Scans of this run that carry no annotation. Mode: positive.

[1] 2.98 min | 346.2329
<pre>
• 133.0851;20
• 248.1627;17
• 275.1002;16
• 300.0811;12
• 300.1246;34
• 301.1204;15
• 302.1427;15
• 302.1743;17
• 314.1463;12
• 318.1350;15
• 328.0804;26
• 328.1195;55
• 328.1578;35
• 329.1107;21
• 329.1470;22
• 329.2036;16
• 346.2364;100
</pre>

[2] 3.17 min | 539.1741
<pre>
• 419.2234;2
• 521.1645;1
• 539.1688;100
</pre>

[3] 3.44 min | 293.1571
<pre>
• 105.0330;3
• 153.1098;2
• 171.1202;82
• 172.1236;5
• 275.1458;6
• 293.1564;100
</pre>

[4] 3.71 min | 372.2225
<pre>
• 89.0592;22
• 114.0908;7
• 117.0540;100
• 133.0854;27
• 161.0805;10
• 177.1116;5
• 310.1764;4
• 328.1917;4
• 336.1563;5
• 354.1443;6
• 355.1951;4
</pre>

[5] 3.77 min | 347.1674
<pre>
• 177.9986;21
• 227.1050;19
• 241.1211;19
• 255.1362;20
• 273.0832;25
• 273.1121;22
• 283.1312;27
• 287.0989;40
• 287.1326;33
• 301.1110;35
• 301.1442;45
• 303.1316;20
• 311.1301;21
• 315.0946;42
• 315.1312;87
• 319.1250;30
• 319.1620;19
• 329.1088;85
• 329.1448;100
• 329.1827;25
</pre>

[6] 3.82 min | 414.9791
<pre>
• 369.1409;82
• 397.1779;100
</pre>

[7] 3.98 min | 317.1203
<pre>
• 317.1203;100
• 317.1534;11
</pre>

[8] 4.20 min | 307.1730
<pre>
• 185.1360;100
• 186.1393;8
• 307.1725;72
</pre>

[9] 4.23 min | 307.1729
<pre>
• 185.1358;100
• 186.1392;8
• 307.1722;82
</pre>

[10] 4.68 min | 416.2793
<pre>
• 117.0547;3
• 138.1272;6
• 164.1432;2
• 177.1505;6
• 178.1591;4
• 188.1429;4
• 190.1582;19
• 191.1663;2
• 218.1888;5
• 259.1331;3
• 274.2152;47
• 370.2713;4
• 380.2575;11
• 384.2118;3
• 398.2672;100
</pre>

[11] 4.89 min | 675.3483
<pre>
• 176.1065;27
• 177.1110;3
• 206.1170;3
• 216.1014;1
• 234.1119;3
• 293.1493;1
• 601.3461;25
• 602.3498;10
• 603.3460;1
• 675.3464;100
</pre>

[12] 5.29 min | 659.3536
<pre>
• 78.0026;3
• 109.1062;2
• 131.1165;5
• 164.0696;3
• 176.1063;19
• 183.7748;2
• 184.0720;4
• 184.9715;3
• 194.1424;2
• 199.1793;4
• 206.0411;3
• 207.1364;2
• 225.7990;2
• 343.1656;5
• 345.2131;2
• 359.1357;8
• 433.3373;3
• 529.5339;3
• 568.2339;3
• 585.3486;25
• 602.0080;3
• 659.3551;100
</pre>

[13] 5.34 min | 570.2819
<pre>
• 104.1069;2
• 110.0960;30
• 184.0728;6
• 454.2951;3
• 472.3045;100
• 570.2783;13
</pre>

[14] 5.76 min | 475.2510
<pre>
• 387.1974;1
• 475.2489;100
</pre>

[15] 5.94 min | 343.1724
<pre>
• 343.1716;100
</pre>

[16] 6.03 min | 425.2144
<pre>
• 107.0850;6
• 135.0794;7
• 137.0950;5
• 173.0950;6
• 177.0901;7
• 187.1099;5
• 189.0897;6
• 203.1057;6
• 215.1055;6
• 231.0998;6
• 233.1171;5
• 245.1149;6
• 287.1270;7
• 301.1417;7
• 315.1205;8
• 329.1363;7
• 343.1528;5
• 347.1482;9
• 379.1843;9
• 393.1490;9
• 407.1839;11
• 425.2200;100
</pre>

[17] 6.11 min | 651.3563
<pre>
• 93.0754;1
• 119.0853;3
• 152.0206;1
• 184.0733;2
• 191.1059;1
• 201.2143;1
• 295.3597;1
• 364.3201;2
• 410.7511;1
• 424.6940;2
• 447.3105;2
• 507.1537;2
• 535.3747;2
• 536.5134;2
• 537.0140;1
• 651.3549;100
</pre>

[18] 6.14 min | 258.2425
<pre>
• 240.2673;1
• 258.2418;100
</pre>

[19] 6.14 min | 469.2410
<pre>
• 121.1012;2
• 123.0806;2
• 131.0860;2
• 135.0808;2
• 141.0543;2
• 145.1015;2
• 149.0963;2
• 157.1019;2
• 167.0704;2
• 175.1117;2
• 184.0737;2
• 203.1068;2
• 271.1335;2
• 285.0650;3
• 289.1924;3
• 321.1469;2
• 327.1266;2
• 344.1838;2
• 423.2156;2
• 437.1330;2
• 451.2125;3
• 469.2374;100
</pre>

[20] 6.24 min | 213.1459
<pre>
• 157.1006;1
• 171.1158;1
• 185.0953;1
• 185.1313;1
• 213.1452;100
</pre>

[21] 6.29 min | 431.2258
<pre>
• 102.0544;3
• 135.0805;4
• 229.1236;3
• 234.1110;5
• 235.1158;5
• 236.1188;6
• 311.1643;3
• 325.1798;3
• 339.1595;3
• 353.1404;3
• 353.1768;5
• 357.1709;3
• 367.1913;5
• 371.1508;3
• 371.1880;4
• 385.2005;3
• 387.1777;3
• 395.1824;3
• 399.1418;3
• 399.3002;5
• 413.1953;8
• 431.2204;100
</pre>

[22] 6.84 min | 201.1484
<pre>
• 173.0593;3
• 173.0960;9
• 173.1319;3
• 176.0614;14
• 177.0694;100
• 189.0704;4
• 195.0802;24
• 201.1477;25
</pre>

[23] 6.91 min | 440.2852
<pre>
• 71.9510;3
• 74.9490;3
• 98.8522;3
• 161.0721;4
• 229.1437;12
• 262.8668;3
• 324.8492;3
• 341.1747;6
• 383.1629;3
• 427.7332;3
• 431.9943;3
• 440.2795;100
</pre>

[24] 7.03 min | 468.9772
<pre>
• 169.0126;5
• 174.0669;12
• 175.0746;5
• 186.0153;2
• 193.1579;1
• 300.9716;1
• 324.0615;1
• 326.9504;1
• 327.0484;1
• 342.0717;1
• 452.1620;1
• 468.9761;100
</pre>

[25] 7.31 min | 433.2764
<pre>
• 143.1171;1
• 433.2744;100
</pre>

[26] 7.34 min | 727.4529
<pre>
• 80.9010;1
• 194.1523;1
• 196.0227;1
• 205.8861;1
• 212.1632;3
• 431.2643;1
• 501.3221;1
• 505.7294;1
• 609.3856;1
• 673.4070;1
• 674.4163;1
• 686.7526;1
• 691.4321;3
• 692.4257;4
• 709.4389;17
• 710.4425;17
• 711.4419;3
• 727.4492;100
</pre>

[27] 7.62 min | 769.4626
<pre>
• 159.0752;2
• 366.3012;3
• 402.7875;2
• 403.9870;2
• 426.9944;2
• 431.9792;2
• 479.8638;2
• 674.4184;3
• 691.4196;7
• 692.4306;22
• 709.4402;28
• 710.4418;66
• 751.4329;4
• 752.4579;9
• 769.4601;100
</pre>

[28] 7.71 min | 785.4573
<pre>
• 67.9965;2
• 91.9159;2
• 184.0719;7
• 185.0254;2
• 206.1564;2
• 236.2304;2
• 249.7862;2
• 288.2774;3
• 577.4255;2
• 618.6038;2
• 626.3742;2
• 671.3964;4
• 689.4132;9
• 707.4236;28
• 708.4185;4
• 725.4330;75
• 726.4360;14
• 743.3600;2
• 767.4396;11
• 768.4358;4
• 774.8330;2
• 785.4565;100
</pre>

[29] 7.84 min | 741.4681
<pre>
• 53.0124;1
• 64.9074;1
• 95.0385;1
• 104.1131;1
• 180.1130;1
• 184.0724;1
• 214.2511;2
• 294.7655;1
• 321.8408;1
• 508.7953;1
• 528.3233;1
• 628.5091;1
• 663.4378;3
• 664.4276;1
• 671.5543;1
• 681.4437;19
• 682.4484;8
• 723.4411;2
• 724.4515;1
• 741.4650;100
</pre>

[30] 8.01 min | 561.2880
<pre>
• 200.2374;1
• 359.1651;1
• 561.2870;100
</pre>

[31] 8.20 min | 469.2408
<pre>
• 95.0852;5
• 117.0547;5
• 119.0853;4
• 133.1013;4
• 147.0806;5
• 149.0963;5
• 159.1168;4
• 161.0969;4
• 169.0123;8
• 173.0961;4
• 174.0665;9
• 175.0749;5
• 175.1119;6
• 187.1485;5
• 215.1447;5
• 229.1218;4
• 423.2520;4
• 425.2294;7
• 437.1924;5
• 451.2068;7
• 455.9973;5
• 469.2417;100
</pre>

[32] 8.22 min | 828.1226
<pre>
• 104.1063;3
• 132.1013;9
• 184.0720;2
• 192.1222;6
• 248.1484;2
• 333.1758;2
• 346.1845;8
• 373.2069;4
• 386.2158;4
• 412.2313;2
• 466.2778;11
• 536.3192;100
• 538.3348;33
• 572.2966;4
• 664.2316;5
• 700.2053;3
</pre>

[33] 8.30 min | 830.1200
<pre>
• 346.1848;8
• 347.1912;2
• 373.2081;4
• 386.2156;4
• 412.2316;3
• 466.2787;11
• 536.3197;100
• 538.3322;56
• 540.3422;8
• 574.2955;5
• 664.2312;4
• 666.2456;3
• 702.2046;3
</pre>

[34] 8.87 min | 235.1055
<pre>
• 111.0530;22
• 151.0384;56
• 152.0416;3
• 235.1052;100
</pre>

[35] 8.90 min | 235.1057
<pre>
• 111.0531;18
• 151.0385;47
• 152.0418;1
• 235.1053;100
</pre>

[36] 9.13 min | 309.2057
<pre>
• 57.0688;8
• 133.1008;4
• 161.0956;10
• 169.0857;2
• 175.1114;4
• 179.1061;16
• 193.1217;11
• 203.1058;5
• 207.1371;5
• 217.1220;4
• 221.1164;9
• 235.1321;28
• 235.1671;9
• 253.1427;100
• 259.1691;2
• 277.1794;3
• 291.1948;32
• 309.2065;51
</pre>

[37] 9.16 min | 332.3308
<pre>
• 91.0537;5
• 119.0850;100
• 136.1116;11
• 156.1740;4
• 184.2056;5
• 186.2212;2
• 212.2366;29
• 214.2521;4
• 240.2681;6
</pre>

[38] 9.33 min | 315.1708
<pre>
• 114.9608;4
• 115.9671;1
• 153.1017;3
• 154.1080;31
• 170.0851;64
• 181.0860;3
• 186.1643;3
• 251.0577;2
• 283.1125;4
• 297.1828;1
• 297.3329;1
• 315.1695;100
</pre>

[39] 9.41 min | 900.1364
<pre>
• 132.1013;8
• 190.1071;6
• 264.1434;3
• 320.1689;7
• 360.2001;4
• 387.2229;3
• 400.2316;12
• 426.2449;3
• 440.2628;4
• 478.2811;3
• 494.3109;7
• 520.3267;3
• 572.3557;100
• 573.3596;16
• 574.3712;81
• 575.3747;9
• 576.3870;8
• 608.3331;9
• 610.3483;7
• 700.2683;3
• 736.2437;12
• 738.2581;6
</pre>

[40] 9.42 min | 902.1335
<pre>
• 132.1012;8
• 184.0723;9
• 190.1062;8
• 192.1217;3
• 248.1471;3
• 264.1426;3
• 320.1691;7
• 360.1985;5
• 400.2307;10
• 440.2644;4
• 478.2737;3
• 494.3087;6
• 572.3552;100
• 573.3665;5
• 574.3698;88
• 576.3809;18
• 608.3293;5
• 610.3373;8
• 612.3379;3
• 736.2433;6
• 738.2492;10
• 740.2588;4
</pre>

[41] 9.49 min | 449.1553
<pre>
• 95.0847;2
• 145.1002;3
• 243.0449;2
• 257.0612;3
• 365.0857;3
• 383.0958;5
• 385.1110;2
• 403.1212;19
• 408.1266;13
• 421.1325;72
• 426.1377;100
• 431.2871;2
• 444.1484;81
• 449.1528;20
</pre>

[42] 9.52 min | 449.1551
<pre>
• 81.0699;2
• 95.0855;2
• 109.0648;2
• 109.1011;3
• 135.0805;3
• 136.9996;3
• 145.1002;3
• 155.0099;5
• 243.0473;2
• 313.2728;3
• 365.0856;2
• 383.0966;5
• 385.1157;3
• 403.1214;20
• 408.1254;11
• 421.1326;81
• 426.1378;100
• 431.0703;4
• 431.2581;2
• 444.1487;82
• 445.1687;2
• 449.1534;20
</pre>

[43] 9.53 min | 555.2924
<pre>
• 105.0680;48
• 109.0998;100
• 115.0741;92
• 119.0844;87
• 123.1162;93
• 125.0950;70
• 133.0991;52
• 135.0790;57
• 145.0995;95
• 147.0793;87
• 147.1155;99
• 155.0088;69
• 161.0948;49
• 161.1313;54
• 173.0947;56
• 179.1043;51
• 184.0726;48
• 227.1415;52
• 231.1358;49
• 334.0060;49
• 347.2155;90
• 427.2422;68
</pre>

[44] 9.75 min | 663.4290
<pre>
• 124.9991;1
• 184.0725;7
• 663.4265;100
</pre>

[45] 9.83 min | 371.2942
<pre>
• 109.1008;6
• 115.0749;5
• 121.1008;4
• 135.1164;8
• 147.1165;6
• 149.1321;8
• 161.1321;7
• 163.1477;5
• 175.1477;5
• 201.1633;5
• 203.1789;4
• 215.1789;10
• 229.1585;4
• 229.1942;5
• 235.1688;6
• 243.2099;5
• 249.1843;5
• 261.1843;12
• 275.1999;8
• 289.2155;5
• 339.2673;6
• 371.2888;100
</pre>

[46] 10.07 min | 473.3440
<pre>
• 109.1001;1
• 473.3383;100
</pre>

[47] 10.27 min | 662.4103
<pre>
• 62.0816;9
• 62.9468;10
• 79.8697;10
• 106.1403;8
• 110.1434;9
• 117.0537;10
• 133.0018;8
• 195.0009;20
• 211.1631;9
• 219.9443;8
• 447.0515;9
• 590.3534;14
• 662.4157;100
</pre>

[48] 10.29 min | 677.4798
<pre>
• 106.0502;1
• 109.1014;1
• 115.0859;1
• 125.0001;2
• 133.1012;1
• 159.1166;1
• 165.9534;1
• 184.0724;17
• 185.0770;2
• 207.1344;1
• 241.9878;1
• 319.3232;1
• 377.3155;1
• 421.6959;1
• 471.0370;1
• 479.5605;1
• 513.0179;1
• 536.5011;14
• 540.1317;1
• 626.3519;1
• 635.1808;1
• 677.4778;100
</pre>

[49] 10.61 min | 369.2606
<pre>
• 324.3226;1
• 369.2608;100
</pre>

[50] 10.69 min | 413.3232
<pre>
• 413.1282;10
• 413.1808;14
• 413.3214;100
</pre>

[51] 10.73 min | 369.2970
<pre>
• 368.1114;1
• 368.4235;21
• 369.1131;3
• 369.2957;100
• 369.4258;7
</pre>

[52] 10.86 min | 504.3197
<pre>
• 89.0593;24
• 103.9002;19
• 169.1271;18
• 172.8766;19
• 194.2293;24
• 230.7811;19
• 345.4123;20
• 360.1249;20
• 504.3171;100
</pre>

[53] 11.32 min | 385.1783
<pre>
• 383.9981;1
• 384.1352;8
• 384.3243;1
• 384.4169;1
• 385.1385;100
• 385.1830;74
• 385.2900;22
</pre>

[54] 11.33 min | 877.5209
<pre>
• 107.0039;1
• 126.8549;1
• 126.9457;1
• 132.0869;1
• 158.9324;2
• 198.9905;1
• 218.8136;1
• 263.0922;1
• 286.8171;1
• 287.1466;3
• 375.1974;34
• 376.2011;2
• 415.4114;1
• 435.4336;1
• 562.4587;1
• 590.8209;1
• 712.5704;1
• 713.8651;1
• 731.7164;1
• 826.5031;1
• 877.5148;100
</pre>

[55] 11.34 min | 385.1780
<pre>
• 384.0004;1
• 384.1335;2
• 384.3266;1
• 384.4171;1
• 385.1409;19
• 385.1786;100
• 385.2906;21
</pre>

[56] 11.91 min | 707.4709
<pre>
• 89.9524;2
• 93.8671;3
• 152.9605;3
• 172.1920;3
• 189.1114;7
• 191.7972;3
• 203.1275;6
• 211.0931;27
• 225.1086;26
• 287.1371;3
• 344.3159;3
• 429.2449;7
• 430.3083;3
• 436.8288;3
• 451.2279;64
• 483.3648;8
• 497.3784;10
• 505.3479;64
• 519.3627;66
• 577.0366;3
• 656.4437;3
• 707.4609;100
</pre>

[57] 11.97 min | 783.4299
<pre>
• 270.9848;11
• 273.1788;10
• 288.9944;2
• 329.0265;5
• 555.2184;100
• 556.2220;26
• 783.4255;46
</pre>

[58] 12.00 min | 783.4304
<pre>
• 270.9847;11
• 273.1788;10
• 288.9953;2
• 329.0260;5
• 555.2182;100
• 556.2216;26
• 783.4255;47
</pre>

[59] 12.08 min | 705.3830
<pre>
• 55.0315;4
• 58.0023;4
• 61.0244;4
• 71.0104;4
• 106.0597;4
• 178.0821;4
• 192.7838;4
• 279.7724;4
• 296.3291;5
• 327.0766;19
• 444.4010;5
• 446.7350;4
• 452.0132;5
• 453.2159;42
• 456.3708;5
• 460.2292;4
• 523.2946;17
• 579.3544;24
• 697.7007;5
• 705.3813;100
</pre>

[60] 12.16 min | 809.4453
<pre>
• 230.9918;3
• 270.9847;17
• 273.1790;6
• 288.9956;3
• 299.1938;10
• 329.0258;9
• 333.2370;2
• 555.2181;100
• 556.2151;4
• 581.2337;58
• 582.2300;3
• 809.4402;68
</pre>

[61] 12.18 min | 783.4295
<pre>
• 270.9848;11
• 273.1790;10
• 288.9957;2
• 329.0262;5
• 453.2797;2
• 555.2185;100
• 556.2217;28
• 557.2194;5
• 783.4261;48
</pre>

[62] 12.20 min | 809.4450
<pre>
• 230.9902;2
• 270.9847;15
• 273.1791;7
• 288.9940;4
• 299.1943;10
• 329.0259;9
• 555.2182;100
• 556.2246;8
• 581.2335;59
• 582.2380;6
• 809.4404;82
</pre>

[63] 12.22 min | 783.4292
<pre>
• 270.9848;11
• 273.1790;10
• 288.9952;2
• 329.0262;5
• 555.2184;100
• 556.2213;27
• 557.2203;4
• 783.4259;45
</pre>

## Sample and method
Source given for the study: environmental samples
Mass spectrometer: LTQ Orbitrap Elite
Study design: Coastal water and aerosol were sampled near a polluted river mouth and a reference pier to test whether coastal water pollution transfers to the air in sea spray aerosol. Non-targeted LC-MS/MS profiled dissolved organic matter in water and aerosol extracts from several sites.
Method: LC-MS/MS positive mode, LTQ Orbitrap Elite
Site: Imperial Beach
Extract: PPL solid-phase extraction
Latitude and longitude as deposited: 32.58 N, 117.14 W
Setting: pier ocean water
Material: seawater or river water
Dataset: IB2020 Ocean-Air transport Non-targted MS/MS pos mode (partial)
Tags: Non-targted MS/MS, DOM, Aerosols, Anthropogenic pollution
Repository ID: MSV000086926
